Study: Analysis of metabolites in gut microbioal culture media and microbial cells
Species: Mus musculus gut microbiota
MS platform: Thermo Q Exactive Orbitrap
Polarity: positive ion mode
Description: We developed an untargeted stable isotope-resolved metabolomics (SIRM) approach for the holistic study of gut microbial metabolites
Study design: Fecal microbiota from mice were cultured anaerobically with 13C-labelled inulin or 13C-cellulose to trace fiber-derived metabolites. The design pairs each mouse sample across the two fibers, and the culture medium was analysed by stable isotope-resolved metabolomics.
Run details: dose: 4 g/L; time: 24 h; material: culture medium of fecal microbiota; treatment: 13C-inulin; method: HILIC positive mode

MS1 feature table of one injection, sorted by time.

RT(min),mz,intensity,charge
6.91,192.133,1.2e6,-
6.91,168.065,1.1e6,-
6.91,343.197,1.1e6,-
6.91,149.100,1.1e6,-
6.91,224.128,1.1e6,-
6.91,214.082,1.0e6,-
6.91,285.128,8.9e5,-
6.94,86.097,6.7e6,-
6.94,286.114,3.3e6,-
6.94,297.003,1.2e6,-
6.94,234.108,8.8e5,-
6.94,213.098,8.6e5,-
6.94,286.160,8.6e5,-
6.96,170.092,7.7e6,-
6.96,182.081,5.6e6,-
6.96,133.061,4.6e6,-
6.96,720.366,4.0e6,1
6.96,195.076,3.9e6,-
6.96,228.072,3.2e6,-
6.96,159.113,2.6e6,-
6.96,191.130,1.8e6,-
6.96,292.150,1.8e6,-
6.96,172.133,1.7e6,-
6.96,115.051,1.7e6,-
6.96,90.055,1.3e6,-
6.96,96.081,1.3e6,-
6.96,564.424,1.2e6,-
6.96,374.166,1.1e6,-
6.96,453.039,9.7e5,-
6.96,198.123,9.6e5,-
6.96,255.145,8.2e5,-
6.96,575.296,8.0e5,-
6.96,229.129,7.8e5,-
6.98,73.078,2.8e6,-
6.98,472.288,2.4e6,-
6.98,227.069,1.7e6,-
6.98,136.076,1.7e6,-
6.98,116.066,1.3e6,-
6.98,177.069,1.0e6,-
6.98,471.285,8.4e5,-
6.98,174.095,8.1e5,-
6.98,145.097,7.9e5,-
7.01,118.121,4.0e6,-
7.01,194.081,3.0e6,-
7.01,118.097,1.3e6,-
7.01,186.149,1.0e6,-
7.01,225.172,9.9e5,-
7.01,313.043,9.0e5,-
7.03,246.181,6.4e6,1
7.03,314.046,2.5e6,-
7.03,231.091,1.6e6,-
7.03,134.081,1.5e6,-
7.03,311.036,1.1e6,-
7.03,118.100,9.4e5,-
7.03,245.076,8.1e5,-
7.06,119.084,4.0e6,1
7.06,116.066,2.5e6,-
7.06,216.098,1.5e6,-
7.06,253.142,9.3e5,-
7.06,181.097,9.2e5,-
7.08,86.061,2.2e6,-
7.08,74.079,1.6e6,-
7.08,258.108,8.0e5,-
7.10,360.686,5.3e6,1
7.10,116.066,3.5e6,-
7.10,74.024,2.6e6,-
7.10,192.087,1.6e6,-
7.10,385.218,1.4e6,-
7.10,194.117,1.1e6,-
7.10,221.092,1.0e6,-
7.13,116.067,5.6e6,-
7.13,148.042,4.3e6,-
7.13,134.117,3.8e6,-
7.13,229.093,1.3e6,-
7.13,203.102,9.0e5,-
7.13,717.285,8.0e5,-
7.15,116.037,2.2e6,-
7.15,231.134,2.1e6,-
7.15,169.108,9.2e5,-
7.17,86.097,6.0e6,-
7.17,74.079,2.6e6,-
7.17,73.076,1.1e6,-
7.20,202.082,4.5e6,1
7.20,117.068,3.1e6,-
7.20,114.055,1.2e6,-
7.20,297.057,1.2e6,1
7.20,256.058,7.6e5,-
7.22,185.056,3.2e6,-
7.25,116.076,2.6e6,-
7.25,116.037,2.4e6,-
7.27,134.118,5.5e6,1
7.27,299.063,4.1e6,-
7.27,116.103,1.8e6,-
7.27,157.097,1.2e6,-
7.29,300.067,2.2e6,-
7.32,264.166,1.9e6,-
7.32,570.275,1.1e6,1
7.34,116.037,1.3e6,-
7.34,189.087,7.7e5,-
7.36,259.074,7.1e6,1
7.36,135.102,9.4e5,-
7.36,262.084,8.9e5,-
7.36,190.144,8.8e5,-
7.39,455.212,3.5e6,1
7.39,354.179,1.8e6,-
7.39,188.092,1.5e6,-
7.39,240.191,1.2e6,-
7.39,141.996,1.2e6,-
7.39,167.120,9.8e5,-
7.39,235.168,8.2e5,-
7.41,305.134,3.5e6,1
7.41,159.089,2.1e6,-
7.41,163.106,1.8e6,-
7.41,191.154,1.7e6,-
7.41,162.103,1.5e6,-
7.41,152.057,1.1e6,-
7.41,188.048,1.1e6,-
7.41,156.077,1.0e6,-
7.41,112.087,7.9e5,-
7.44,163.109,1.3e6,-
7.44,384.187,8.8e5,-
7.44,196.118,8.1e5,-
7.46,189.123,5.1e6,-
7.46,185.165,1.4e6,-
7.46,158.098,1.2e6,-
7.46,185.131,8.4e5,-
7.46,260.162,7.7e5,-
7.48,147.044,8.0e6,-
7.48,167.154,5.7e6,1
7.48,234.079,3.3e6,1
7.48,321.213,2.7e6,-
7.48,268.063,1.1e6,-
7.48,320.210,1.1e6,-
7.48,251.161,9.2e5,-
7.48,247.121,9.0e5,-
7.48,249.148,8.9e5,-
7.48,178.064,8.3e5,-
7.51,589.282,2.7e6,1
7.51,526.261,2.3e6,1
7.51,360.687,1.9e6,-
7.51,248.151,1.7e6,-
7.51,100.103,1.4e6,-
7.51,250.158,1.4e6,-
7.51,249.154,8.4e5,-
7.53,162.058,3.3e6,-
7.53,117.130,2.0e6,-
7.53,340.125,1.7e6,-
7.53,191.085,1.4e6,-
7.53,183.078,1.4e6,-
7.53,343.233,1.3e6,-
7.53,373.174,1.2e6,-
7.53,300.166,8.5e5,-
7.58,252.147,7.1e6,-
7.58,319.207,5.2e6,-
7.58,582.324,4.0e6,1
7.58,357.213,3.6e6,1
7.58,143.099,2.7e6,-
7.58,232.110,2.0e6,-
7.58,255.145,1.9e6,-
7.58,263.634,1.4e6,-
7.58,272.181,1.3e6,-
7.58,318.203,1.3e6,-
7.58,298.114,1.2e6,-
7.58,720.365,1.2e6,-
7.60,148.042,7.5e6,-
7.60,247.130,6.8e6,-
7.60,278.034,5.8e6,-
7.60,188.101,3.7e6,-
7.60,281.033,3.3e6,-
7.60,130.068,3.0e6,-
7.60,317.200,2.5e6,-
7.60,363.154,2.1e6,-
7.60,134.060,1.5e6,-
7.60,250.129,1.4e6,-
7.60,187.098,1.4e6,-
7.60,91.055,1.1e6,-
7.60,177.069,1.1e6,-
7.60,240.134,1.1e6,-
7.60,250.135,1.1e6,-
7.60,155.071,1.1e6,-
7.60,137.060,9.9e5,-
7.60,241.129,9.8e5,-
7.60,142.096,8.9e5,-
7.60,186.094,8.8e5,-
7.60,150.055,8.3e5,-
7.63,304.150,4.4e6,1
7.63,170.112,3.6e6,-
7.63,118.065,2.1e6,-
7.63,107.049,1.6e6,-
7.63,129.064,8.3e5,-
7.63,171.075,8.3e5,-
7.65,235.120,4.7e6,-
7.65,289.160,3.8e6,-
7.65,248.124,2.2e6,-
7.65,182.014,9.7e5,-
7.65,302.134,8.6e5,-
7.65,270.109,7.9e5,-
7.65,138.094,7.9e5,-
7.65,165.048,7.8e5,-
7.65,154.097,7.6e5,-
7.67,173.081,8.2e6,-
7.67,174.085,6.8e6,-
7.67,162.112,6.4e6,-
7.67,139.098,5.0e6,-
7.67,128.098,4.1e6,-
7.67,182.073,3.9e6,-
7.67,147.030,3.9e6,-
7.67,184.088,3.6e6,-
7.67,181.100,2.9e6,-
7.67,121.065,2.5e6,-
7.67,211.107,2.4e6,-
7.67,127.076,1.9e6,-
7.67,168.160,1.4e6,-
7.67,100.104,1.4e6,-
7.67,223.107,1.3e6,-
7.67,361.139,1.1e6,-
7.67,164.092,1.1e6,-
7.67,250.093,8.8e5,-
7.67,182.065,8.8e5,-
7.67,234.117,8.4e5,-
7.70,148.042,8.1e6,1
7.70,348.176,3.9e6,1
7.70,132.011,2.6e6,-
7.70,303.202,2.3e6,-
7.70,183.078,2.2e6,-
7.70,264.073,2.2e6,-
7.70,172.078,2.1e6,-
7.70,281.126,1.8e6,-
7.70,331.161,1.7e6,-
7.70,465.197,1.5e6,-
7.70,151.125,1.4e6,-
7.70,181.072,1.3e6,-
7.70,490.263,1.3e6,2
7.70,88.076,1.2e6,-
7.70,266.115,1.1e6,-
7.70,240.036,9.8e5,-
7.70,257.095,7.9e5,-
7.72,289.085,4.3e6,-
7.72,260.105,4.2e6,1
7.72,282.129,3.5e6,-
7.72,318.165,1.7e6,-
7.72,297.112,1.4e6,-
7.72,289.139,1.3e6,-
7.72,259.102,1.1e6,-
7.72,364.116,7.8e5,-
7.75,194.045,3.3e6,1
7.75,279.107,1.7e6,-
7.75,278.129,1.6e6,-
7.75,291.145,1.2e6,-
7.75,226.155,1.0e6,-
7.75,226.118,9.7e5,-
7.75,288.156,8.8e5,-
7.75,257.124,8.4e5,-
7.77,133.015,8.4e6,-
7.77,207.097,2.7e6,-
7.77,183.095,2.3e6,-
7.77,412.117,2.2e6,-
7.77,190.127,1.4e6,-
7.77,310.176,1.3e6,-
7.77,170.056,1.2e6,-
7.77,305.134,1.2e6,-
7.77,215.102,1.1e6,-
7.79,253.093,5.6e6,1
7.79,434.047,3.1e6,1
7.79,229.093,3.0e6,-
7.79,297.003,2.9e6,-
7.79,367.099,2.4e6,1
7.79,222.097,1.5e6,-
7.79,232.118,1.2e6,-
7.79,165.105,1.2e6,-
7.79,313.079,1.2e6,-
7.79,212.066,1.1e6,-
7.79,472.203,1.0e6,-
7.79,231.097,9.2e5,-
7.79,183.115,8.0e5,-
7.82,102.092,1.4e6,-
7.82,167.112,1.4e6,-
7.82,575.297,1.3e6,-
7.82,161.092,1.2e6,-
7.82,214.082,1.1e6,-
7.84,315.086,1.8e6,-
7.84,294.118,1.5e6,-
7.84,245.076,9.8e5,-
7.86,374.166,2.0e6,-
7.86,341.107,1.9e6,-
7.86,272.089,1.8e6,-
7.89,342.110,8.3e6,1
7.89,274.092,6.4e6,1
7.89,301.150,2.7e6,-
7.89,157.061,1.5e6,-
7.89,362.220,1.4e6,-
7.89,374.049,1.2e6,-
7.89,292.102,1.1e6,-
7.89,287.123,1.1e6,-
7.89,339.100,1.0e6,-
7.89,331.208,9.2e5,-
7.89,280.066,9.2e5,-
7.89,134.027,9.1e5,-
7.89,224.128,7.9e5,-
7.91,210.079,7.4e6,1
7.91,261.144,4.9e6,-
7.91,158.045,4.6e6,-
7.91,227.069,4.0e6,-
7.91,247.074,3.5e6,1
7.91,191.102,2.5e6,-
7.91,417.176,2.3e6,1
7.91,159.113,2.2e6,-
7.91,324.130,2.0e6,-
7.91,238.071,1.8e6,-
7.91,310.114,1.4e6,-
7.91,226.065,1.3e6,-
7.91,305.171,1.3e6,-
7.91,189.087,1.3e6,-
7.91,446.242,1.0e6,-
7.91,341.029,1.0e6,-
7.91,545.234,9.2e5,-
7.91,92.062,8.2e5,-
7.91,116.054,8.2e5,-
7.91,168.113,7.7e5,-
7.94,314.046,4.4e6,-
7.94,281.992,3.5e6,-
7.94,311.036,1.8e6,-
7.94,313.043,1.8e6,-
7.94,455.224,1.3e6,-
7.94,292.095,1.3e6,-
7.94,152.071,1.2e6,-
7.94,240.149,1.1e6,-
7.94,547.292,9.9e5,-
7.94,275.095,8.6e5,-
7.96,175.071,6.5e6,-
7.96,262.084,4.0e6,-
7.96,263.088,3.5e6,-
7.96,244.093,2.4e6,-
7.96,548.295,2.1e6,-
7.96,137.074,1.6e6,-
7.96,170.067,1.5e6,-
7.96,84.045,1.4e6,-
7.96,119.064,1.1e6,-
7.96,136.071,9.4e5,-
7.96,360.212,8.3e5,-
7.96,267.166,8.3e5,-
7.96,394.127,8.1e5,-
7.98,264.100,3.0e6,-
7.98,266.069,2.8e6,-
7.98,261.081,2.4e6,-
7.98,74.024,1.9e6,-
7.98,117.057,1.9e6,-
7.98,227.132,1.7e6,-
7.98,129.066,1.6e6,-
7.98,737.392,1.1e6,-
7.98,351.067,9.9e5,-
7.98,228.116,9.8e5,-
7.98,147.076,9.6e5,-
7.98,102.128,9.3e5,-
7.98,225.062,9.1e5,-
7.98,288.035,9.1e5,-
7.98,376.163,8.7e5,-
7.98,326.082,8.7e5,-
7.98,321.155,7.7e5,-
8.01,267.110,6.9e6,-
8.01,266.107,6.4e6,-
8.01,149.027,5.8e6,-
8.01,258.108,5.2e6,1
8.01,177.087,4.3e6,-
8.01,179.093,4.3e6,-
8.01,289.102,3.8e6,1
8.01,90.055,3.7e6,-
8.01,177.999,3.4e6,-
8.01,293.126,3.2e6,-
8.01,70.066,2.9e6,-
8.01,359.184,2.8e6,-
8.01,171.113,2.7e6,-
8.01,146.081,2.4e6,-
8.01,265.103,2.1e6,-
8.01,180.097,1.8e6,-
8.01,364.116,1.5e6,-
8.01,289.031,1.4e6,-
8.01,163.071,1.4e6,-
8.01,263.096,1.4e6,-
8.01,320.127,1.3e6,-
8.01,414.234,1.2e6,-
8.01,474.219,1.2e6,-
8.01,241.081,1.2e6,-
8.01,292.123,9.1e5,-
8.01,307.095,9.1e5,-
8.01,419.213,8.8e5,-
8.01,428.210,8.1e5,-
8.01,302.154,8.1e5,-
8.03,241.064,2.5e6,-
8.03,115.087,1.9e6,-
8.03,120.066,1.8e6,-
8.03,251.150,1.6e6,-
8.03,212.103,1.1e6,-
8.03,199.071,1.1e6,-
8.03,178.090,1.0e6,-
8.03,289.964,8.7e5,-
8.03,137.046,8.2e5,-
8.05,239.102,4.4e6,-
8.05,196.118,1.1e6,-
8.05,293.113,9.5e5,-
